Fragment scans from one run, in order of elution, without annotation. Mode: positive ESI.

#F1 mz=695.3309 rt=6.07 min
138.092;12.1|150.092;5.0|162.055;8.5|182.081;12.2|194.081;9.0|227.119;5.3|241.098;10.0|241.133;4.5|243.112;5.1|253.135;5.3|255.113;4.8|255.149;6.7|257.092;6.5|257.129;9.3|269.129;26.5|270.137;4.5|271.110;7.8|282.137;6.3|283.145;12.0|285.123;16.0|299.102;9.5|299.139;6.3|301.154;13.3|303.135;5.7|319.167;6.0|331.130;100.0|470.229;4.9|587.249;6.5|601.264;10.5|603.287;10.1|613.268;30.8|619.273;5.4|627.243;4.6|631.279;37.7|645.258;7.9|663.307;8.5

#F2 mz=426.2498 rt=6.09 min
79.055;11.6|83.086;7.1|93.070;7.6|94.065;14.3|95.049;9.9|95.086;6.4|96.081;100.0|97.065;15.5|99.044;30.6|107.086;6.9|109.065;8.4|114.055;7.8|114.092;15.5|119.086;8.1|122.060;6.7|143.107;6.4|147.117;6.1|153.055;6.0|161.133;9.3|171.117;7.6|184.097;16.4|185.133;6.0|189.128;8.5|207.139;5.8|213.128;6.6|231.139;13.6|249.149;10.4|259.133;7.2|277.144;12.0|327.160;7.2|345.171;10.4|373.166;8.4|391.178;16.7|408.239;55.2|409.194;7.5|426.251;36.4

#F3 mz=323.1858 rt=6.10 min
93.070;10.5|95.049;12.8|95.086;11.9|99.044;29.0|105.070;11.9|107.086;15.0|109.065;11.1|109.101;11.3|119.086;16.1|121.101;15.6|123.081;11.4|131.086;45.2|133.101;12.8|135.081;10.0|145.101;12.7|149.097;100.0|153.092;9.8|157.102;11.9|159.117;13.6|161.097;10.2|163.112;9.9|171.117;13.7|175.112;11.8|183.117;15.8|201.128;10.4|205.123;12.5|217.123;13.1|231.139;10.2|259.134;12.7|259.170;16.2|277.144;10.3|287.129;11.3|287.165;25.5|305.139;16.7|305.175;18.6|323.184;31.2

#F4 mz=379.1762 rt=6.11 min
81.070;31.5|83.049;24.4|85.065;24.5|93.070;32.9|95.086;24.1|105.070;25.2|107.086;33.9|109.065;22.8|119.086;33.7|121.101;27.6|123.081;31.2|133.101;28.9|135.081;27.5|145.101;28.0|157.101;22.5|159.117;26.4|161.096;25.3|171.117;30.2|173.096;23.4|183.117;24.5|185.096;23.2|185.133;23.6|199.112;31.3|215.108;23.4|227.143;27.8|255.138;29.1|269.155;34.9|287.166;25.0|297.149;29.9|301.145;28.9|315.161;49.6|333.171;37.8|343.156;56.5|347.108;26.5|361.165;62.0|379.175;100.0

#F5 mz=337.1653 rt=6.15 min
81.070;31.2|93.070;37.9|95.086;33.8|105.070;26.0|107.086;44.4|109.065;27.4|119.086;32.1|121.101;32.6|123.081;25.8|133.102;32.7|135.081;25.3|145.101;35.6|149.096;38.7|157.102;29.8|159.117;35.4|161.097;24.9|171.117;24.4|173.097;31.6|175.112;25.5|177.091;23.4|199.112;24.6|203.107;24.8|213.128;25.1|217.123;30.1|227.143;23.5|231.138;28.2|245.154;38.1|255.139;32.3|259.133;27.5|273.149;62.5|291.160;35.4|301.144;50.5|301.180;27.4|319.155;80.6|319.191;27.2|337.164;100.0

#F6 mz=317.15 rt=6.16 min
81.070;6.9|83.049;6.4|93.070;10.4|95.086;8.6|97.065;6.3|105.070;7.3|107.086;9.2|109.065;5.7|109.102;6.2|119.086;8.9|121.102;6.9|123.081;5.7|133.102;7.7|135.081;5.7|145.101;8.6|152.071;7.4|157.101;6.1|159.117;6.7|161.096;6.4|171.117;8.3|173.096;7.2|175.112;5.8|179.107;5.8|183.117;7.1|189.091;6.5|197.133;6.4|211.113;7.3|229.135;100.0|255.152;10.2|257.130;42.7|257.155;6.5|271.144;41.8|271.171;10.5|289.155;46.3|299.137;28.2|299.167;8.0

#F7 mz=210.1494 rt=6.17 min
81.070;3.4|93.070;3.6|109.065;3.2|122.061;2.9|136.076;12.3|140.071;4.1|149.084;4.4|150.092;45.1|154.086;8.1|164.106;4.5|164.143;4.8|182.154;8.2|192.139;95.2|210.149;100.0

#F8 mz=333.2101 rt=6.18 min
81.070;13.2|93.070;10.0|95.050;6.8|95.086;11.8|105.070;8.3|107.086;9.9|109.065;7.8|109.102;9.5|119.086;12.2|121.065;6.6|121.101;8.3|125.097;6.8|131.086;7.0|133.101;10.1|135.081;6.9|138.091;8.7|143.086;7.1|145.101;8.2|147.080;7.2|157.101;9.1|171.117;10.2|185.133;7.2|199.112;8.0|213.128;7.4|227.143;8.3|241.122;9.7|269.154;11.7|273.123;17.1|287.129;9.8|287.165;13.1|297.150;7.3|301.119;19.0|315.126;6.6|315.160;18.6|315.197;8.0|333.208;100.0

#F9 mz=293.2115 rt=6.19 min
81.070;11.5|85.065;41.0|93.070;12.4|95.086;32.4|99.081;55.4|101.060;100.0|105.070;13.7|107.086;16.7|109.065;9.3|109.101;12.9|113.096;15.4|119.086;24.3|121.101;15.5|123.081;12.2|125.096;34.9|131.086;9.5|133.101;14.7|135.081;9.5|137.097;13.7|145.102;16.4|147.117;9.1|149.096;10.2|157.101;10.8|159.117;16.8|161.097;10.3|171.117;10.0|173.097;9.0|173.133;10.6|187.148;9.5|201.128;8.5|229.123;11.1|247.133;9.2|275.129;12.2|275.165;9.9|275.201;14.6|293.214;23.0

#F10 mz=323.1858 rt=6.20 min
81.070;12.4|85.065;13.0|95.086;13.5|99.044;49.7|105.070;11.3|107.086;14.3|109.065;17.1|109.101;11.2|119.086;20.4|121.102;11.9|131.086;23.4|133.101;12.6|135.081;11.5|145.101;13.0|149.096;22.8|153.091;14.3|157.102;13.1|159.117;37.8|161.097;13.5|161.133;16.7|163.112;47.7|171.117;11.9|183.117;25.6|187.112;45.5|205.123;100.0|217.122;13.3|231.139;15.9|241.159;14.3|245.154;14.3|259.134;12.1|259.170;22.8|274.087;11.1|287.164;48.6|305.139;23.8|305.175;25.6|323.184;36.8

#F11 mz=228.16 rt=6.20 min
79.054;4.3|81.070;41.1|83.049;3.9|83.086;3.8|84.081;3.0|86.060;3.2|91.054;8.9|93.070;6.0|95.086;7.2|97.065;4.5|100.076;6.4|105.070;20.7|107.086;13.3|109.065;3.9|114.091;5.7|119.086;15.6|121.101;19.1|123.081;3.1|123.117;38.1|126.091;5.2|137.133;3.4|147.117;100.0|157.101;3.0|165.128;58.6|175.112;4.0|182.154;75.7|193.122;5.3|210.149;25.9

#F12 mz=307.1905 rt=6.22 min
81.070;25.1|85.065;10.9|91.054;13.5|93.070;14.6|95.086;15.3|97.101;28.4|105.070;13.6|107.086;36.3|109.101;15.5|111.081;12.3|119.086;67.4|121.101;10.8|125.096;100.0|131.086;12.8|135.081;13.8|137.096;11.6|143.107;17.0|145.101;11.1|147.081;98.1|157.102;13.8|159.081;19.4|159.117;12.9|161.096;11.5|163.076;10.9|165.091;11.0|171.117;11.9|177.091;14.3|183.117;13.0|185.133;11.9|187.112;12.9|201.128;12.2|213.128;26.2|271.169;43.3|289.144;14.3|289.180;36.9|307.191;26.4

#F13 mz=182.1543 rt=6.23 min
79.054;10.9|81.070;100.0|83.049;10.4|83.086;15.0|84.081;20.3|86.060;4.4|91.054;10.7|93.070;13.0|95.049;7.0|95.086;22.7|97.065;11.5|100.076;11.0|105.070;30.2|107.086;18.8|108.089;5.8|109.065;10.3|109.102;4.1|112.076;8.6|114.092;8.4|119.086;26.1|121.101;31.4|122.105;9.4|123.081;9.0|123.117;67.0|126.092;11.7|136.076;6.9|137.132;5.5|140.071;39.1|140.144;5.1|147.117;92.7|150.092;5.2|164.071;30.3|164.115;6.9|165.128;41.5|182.154;51.2

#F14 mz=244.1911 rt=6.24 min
79.055;12.5|81.070;46.6|83.086;11.2|91.054;23.2|93.070;30.2|95.049;12.5|95.086;30.8|97.065;25.4|99.045;11.8|105.070;15.6|107.086;38.8|109.101;15.0|111.081;23.6|121.101;45.1|125.097;12.3|131.086;22.5|133.101;86.9|137.060;29.7|145.102;13.1|147.117;11.0|149.096;15.1|149.133;24.1|151.112;19.0|163.112;24.2|163.148;27.3|167.144;17.0|173.133;44.6|181.123;24.0|191.107;23.2|191.143;31.3|195.102;28.9|200.165;34.0|209.119;30.9|209.154;100.0|227.129;43.9|227.164;19.0

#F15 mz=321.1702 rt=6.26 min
81.070;14.5|93.070;18.3|95.086;21.6|99.044;14.2|105.070;18.7|107.086;22.1|109.065;17.6|119.086;18.2|121.101;18.3|123.081;15.1|133.102;17.0|135.081;14.1|145.101;17.3|147.117;14.0|149.096;15.2|157.102;18.9|159.117;22.0|171.117;19.6|173.097;15.1|173.133;14.1|175.112;17.6|187.113;16.7|199.112;15.6|201.128;14.2|215.107;14.8|215.143;18.1|219.102;14.4|229.160;14.5|243.138;20.4|257.154;31.2|261.149;15.6|275.165;27.1|285.149;22.8|303.124;15.6|303.160;45.1|321.169;100.0

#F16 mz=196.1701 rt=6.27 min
79.055;7.1|81.070;63.4|83.050;4.6|83.086;12.6|84.081;5.9|86.060;6.8|91.054;9.0|93.070;13.5|95.086;100.0|97.065;9.7|97.101;4.7|98.097;3.2|100.076;12.6|105.070;15.2|107.086;9.8|109.065;5.8|109.102;6.9|111.081;7.7|112.076;3.6|114.092;9.6|119.086;32.6|121.102;13.8|123.081;8.3|126.092;5.8|128.107;3.3|133.101;21.8|135.117;20.0|137.096;4.3|137.133;28.9|140.107;4.5|153.091;13.9|161.133;76.4|164.071;5.7|178.122;5.1|179.143;40.6|196.170;28.3

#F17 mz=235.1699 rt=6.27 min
81.070;5.9|83.049;4.5|93.070;4.0|95.049;5.3|95.086;3.0|97.065;3.2|105.070;5.3|107.086;6.8|109.065;4.8|119.086;9.6|125.060;18.9|133.102;9.7|135.081;17.4|135.117;2.9|137.060;5.1|137.096;4.9|143.086;2.9|147.081;3.0|147.117;4.6|149.096;9.5|151.112;4.8|157.102;3.7|159.117;4.2|161.096;21.0|162.104;3.3|163.112;10.0|171.117;3.3|175.112;5.5|175.148;3.7|179.107;80.8|189.128;4.3|189.164;3.1|199.148;3.0|217.087;4.1|217.159;32.8|235.170;100.0

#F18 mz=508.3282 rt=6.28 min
79.054;2.1|81.070;4.8|83.050;3.6|87.044;2.2|89.060;5.8|91.055;3.6|93.070;7.0|95.049;2.3|95.086;4.2|97.065;1.9|99.045;2.4|105.070;2.4|107.086;5.5|109.065;6.5|109.101;4.4|110.097;50.9|119.086;4.7|121.066;4.9|121.102;2.0|133.087;4.1|133.101;2.4|137.061;3.9|139.077;1.9|145.102;2.3|159.118;2.0|173.097;3.8|189.091;2.0|416.319;4.5|427.174;4.6|434.327;9.0|447.349;4.4|472.307;14.5|473.223;4.5|490.252;2.3|490.318;50.1|508.331;100.0

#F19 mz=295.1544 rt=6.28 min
81.070;6.4|93.070;6.8|95.086;6.9|99.044;11.0|105.070;6.1|107.086;8.4|109.065;8.0|109.101;5.1|111.081;7.0|119.086;7.4|121.102;6.8|123.081;5.9|125.096;13.0|127.039;100.0|133.101;6.8|137.024;5.7|145.101;7.6|147.081;6.3|147.117;7.3|149.097;6.3|157.101;7.2|159.117;5.3|161.097;6.6|171.117;6.5|175.112;6.5|189.128;7.6|203.107;6.5|217.123;7.9|221.118;12.2|231.139;10.9|235.132;5.3|249.149;6.4|259.133;8.7|263.128;15.3|277.144;13.0|295.153;23.4

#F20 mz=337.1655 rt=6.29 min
81.070;21.6|93.070;22.6|95.049;21.2|95.086;28.1|105.070;27.8|107.086;25.2|109.065;21.7|119.086;33.4|121.101;20.4|123.080;23.2|131.086;25.1|133.101;28.9|135.081;41.7|145.102;28.2|149.096;20.7|157.102;24.3|159.117;31.2|161.096;30.4|171.117;30.7|175.112;23.3|185.133;23.1|187.112;24.4|203.107;21.8|213.128;24.0|217.123;26.3|227.144;22.2|231.138;24.0|245.154;33.5|255.138;25.9|259.133;26.3|273.149;48.9|291.159;35.6|301.144;40.0|319.154;59.8|319.192;25.4|337.164;100.0

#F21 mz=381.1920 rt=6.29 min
83.049;42.4|93.070;47.2|95.086;41.1|107.086;60.8|109.065;53.0|109.101;39.5|119.086;51.1|121.101;50.1|123.081;48.5|133.101;57.1|135.081;59.5|145.101;53.1|147.081;40.1|149.096;40.6|157.101;46.2|171.118;42.8|173.097;41.6|187.112;53.6|215.107;45.5|229.123;48.4|243.138;57.9|257.117;40.2|257.154;48.0|271.134;47.9|271.169;43.4|285.149;44.3|299.164;74.5|303.159;42.4|317.139;54.7|317.176;75.6|321.170;44.8|327.160;42.6|345.171;70.8|363.144;56.3|363.182;91.8|381.190;100.0

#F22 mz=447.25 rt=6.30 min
81.070;12.8|83.049;8.3|85.065;7.7|93.070;13.8|95.049;9.0|95.086;12.1|107.086;17.6|109.065;11.4|109.102;11.9|119.086;11.3|121.065;10.7|121.101;10.1|123.081;10.8|125.060;8.0|133.102;7.7|135.081;13.4|137.060;7.9|143.086;10.3|145.102;13.3|147.092;20.3|147.117;8.1|149.097;8.5|151.076;8.0|157.102;10.5|159.117;9.4|161.097;9.9|171.118;7.6|211.113;7.7|223.149;7.7|229.076;11.1|281.150;22.9|365.175;9.0|383.182;10.4|411.180;7.9|429.194;13.8|447.253;100.0

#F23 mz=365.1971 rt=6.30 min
81.070;24.2|93.070;23.2|95.050;22.6|107.086;32.9|109.065;24.6|119.086;26.5|121.101;23.7|133.101;27.6|145.101;23.7|157.102;27.3|171.117;28.7|173.097;25.6|175.112;23.2|187.113;25.2|189.092;23.0|191.107;21.9|197.133;22.1|199.112;27.1|231.139;22.1|241.123;22.8|255.139;24.4|259.133;28.1|273.149;27.9|283.134;22.2|283.170;31.2|287.164;22.1|301.115;21.8|301.144;35.8|301.180;32.2|311.164;22.5|319.155;32.7|329.139;28.3|329.176;40.8|347.149;43.0|347.186;53.4|365.196;100.0

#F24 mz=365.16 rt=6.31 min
81.070;22.1|85.065;21.1|93.070;25.3|95.086;22.3|105.070;25.8|107.086;32.0|109.065;24.4|119.086;29.8|121.101;22.9|123.081;25.1|131.086;24.5|133.101;21.5|135.081;23.8|145.102;23.8|157.101;23.5|159.118;23.6|171.117;34.4|173.097;24.0|183.117;21.0|185.097;21.7|185.133;24.4|241.123;30.5|255.139;35.0|269.153;22.7|273.149;29.5|283.169;26.9|287.164;21.3|301.116;24.1|301.145;32.1|301.180;34.6|319.154;40.7|329.139;32.2|329.176;48.2|347.149;48.0|347.186;49.4|365.159;100.0

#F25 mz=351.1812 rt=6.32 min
81.070;23.9|93.070;22.5|95.086;23.3|105.070;26.7|107.086;37.6|109.065;29.4|119.086;31.5|123.081;30.7|133.101;23.7|145.102;33.5|147.117;22.4|153.091;30.2|157.102;32.9|159.117;32.6|161.096;22.9|163.113;28.7|164.071;23.1|171.117;32.0|185.133;23.0|187.112;22.8|191.107;23.2|199.112;23.5|213.129;25.1|227.144;22.4|245.154;29.2|259.132;23.4|269.154;28.5|273.149;22.6|287.129;24.3|287.165;41.1|305.139;27.7|305.175;23.9|315.159;37.4|333.133;29.2|333.170;65.5|351.180;100.0

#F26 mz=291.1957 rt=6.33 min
81.070;15.1|85.065;14.1|93.070;22.0|95.086;24.8|105.070;18.1|107.086;24.0|109.065;14.1|109.101;20.9|111.081;38.5|119.086;59.2|121.101;15.5|131.086;12.3|133.102;18.6|135.081;17.0|137.096;18.2|139.076;16.4|143.086;16.6|145.101;22.9|149.096;11.7|157.101;19.1|159.117;13.6|161.097;18.8|163.112;12.0|171.117;21.6|173.096;13.4|173.133;12.8|185.133;19.1|189.127;15.4|215.144;18.4|231.137;12.4|233.154;34.5|245.154;14.2|255.174;12.2|273.150;18.1|273.185;61.6|291.196;100.0

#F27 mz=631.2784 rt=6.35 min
89.060;3.6|241.134;11.6|254.106;8.4|267.114;9.8|269.129;94.4|285.123;7.8|317.114;8.8|599.251;100.0

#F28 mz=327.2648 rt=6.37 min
79.055;7.9|81.070;37.0|83.086;7.7|85.065;10.5|91.054;6.2|93.070;18.4|95.086;31.2|97.065;7.8|99.081;23.5|105.070;8.6|107.086;18.5|109.065;6.3|109.101;32.1|111.081;7.6|111.117;8.1|119.086;10.3|121.101;19.0|123.081;6.2|123.117;16.5|133.101;7.9|135.081;6.1|135.117;12.6|137.096;6.5|137.133;9.7|139.112;9.6|147.117;6.9|149.096;6.0|149.133;9.4|153.128;6.1|154.123;100.0|161.097;6.2|163.149;5.9|171.150;80.4|231.103;5.9|245.154;6.0|310.237;8.1

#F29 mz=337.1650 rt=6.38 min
93.070;25.9|95.049;26.0|95.086;32.7|105.070;31.8|107.086;40.2|109.065;31.3|119.086;35.8|121.101;33.3|123.080;31.7|133.101;28.5|135.081;29.5|145.101;35.3|147.117;28.3|157.102;31.9|159.117;33.2|161.096;25.4|171.117;36.1|173.096;26.0|175.112;31.2|177.091;25.6|185.133;29.7|187.112;28.5|203.107;25.4|213.128;29.6|217.122;26.0|227.144;31.2|231.138;30.2|245.153;43.2|255.139;39.6|259.133;28.4|273.149;53.3|291.160;31.3|301.144;48.0|319.154;76.5|319.192;30.1|337.164;100.0

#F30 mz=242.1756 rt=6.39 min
79.055;4.5|81.070;16.3|83.086;7.2|91.054;6.5|93.070;6.8|95.086;26.6|97.065;8.3|97.101;4.4|105.070;13.5|107.086;5.8|109.065;5.5|111.044;3.2|111.081;4.1|119.086;19.6|121.101;8.8|123.081;16.3|129.070;4.9|133.101;17.3|135.117;10.2|137.133;15.6|147.117;10.5|161.133;100.0|171.117;24.8|178.086;3.7|179.143;62.5|189.128;40.3|197.154;3.9|207.138;32.6|224.165;6.0|225.149;18.1|242.175;19.8

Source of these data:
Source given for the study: environmental samples
MS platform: Q Exactive
Setting: coral reef, Moorea
Material: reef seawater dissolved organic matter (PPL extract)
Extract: solid-phase extraction (PPL)
Data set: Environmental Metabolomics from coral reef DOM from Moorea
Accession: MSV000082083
